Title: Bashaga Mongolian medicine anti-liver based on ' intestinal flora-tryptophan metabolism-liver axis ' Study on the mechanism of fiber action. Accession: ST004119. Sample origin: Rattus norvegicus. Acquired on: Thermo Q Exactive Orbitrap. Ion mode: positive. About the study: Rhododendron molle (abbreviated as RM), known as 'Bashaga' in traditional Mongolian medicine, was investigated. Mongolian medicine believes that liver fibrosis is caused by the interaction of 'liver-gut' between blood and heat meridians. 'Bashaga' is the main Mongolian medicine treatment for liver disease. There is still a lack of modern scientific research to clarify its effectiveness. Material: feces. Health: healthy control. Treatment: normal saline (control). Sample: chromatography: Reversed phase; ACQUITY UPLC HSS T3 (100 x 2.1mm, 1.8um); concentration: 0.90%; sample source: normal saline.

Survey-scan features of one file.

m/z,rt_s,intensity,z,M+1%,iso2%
440.2283,560,2.0e5,-,-,-
547.2727,560,1.8e5,-,-,-
445.3682,560,1.8e5,-,-,-
336.2746,562,1.6e6,-,-,-
499.3243,562,1.5e6,-,-,-
693.4757,562,1.4e6,1,32,-
413.3783,562,1.1e6,1,35,-
341.2302,562,9.5e5,-,-,-
746.5255,562,6.5e5,-,-,-
501.3562,562,6.2e5,-,-,-
671.4936,562,5.9e5,-,-,-
132.0354,562,5.4e5,-,-,-
891.5226,562,2.6e5,-,-,-
461.3630,562,2.0e5,-,-,-
137.1328,562,1.6e5,-,-,-
116.1438,562,1.6e5,-,-,-
326.1963,562,1.5e5,-,-,-
612.3227,562,1.4e5,-,-,-
469.3295,564,1.5e6,1,37,-
317.2689,564,1.4e6,-,-,-
429.3368,564,1.2e6,1,26,-
649.4494,564,1.1e6,1,31,-
550.3876,564,8.9e5,-,-,-
627.4675,564,5.2e5,-,-,-
165.0913,564,5.1e5,-,-,-
775.4382,564,5.0e5,-,-,-
293.2112,564,4.4e5,-,-,-
421.3681,564,3.9e5,-,-,-
570.8331,564,1.8e5,-,-,-
143.9592,564,1.3e5,-,-,-
280.2358,564,1.2e5,-,-,-
255.2320,567,6.6e5,-,-,-
702.4996,567,6.6e5,-,-,-
237.2214,567,6.4e5,-,-,-
130.1548,567,3.8e5,-,-,-
186.2220,567,1.4e5,-,-,-
605.4230,569,9.0e5,-,-,-
307.2634,569,4.7e5,-,-,-
583.4422,569,4.4e5,-,-,-
109.5158,569,1.8e5,-,-,-
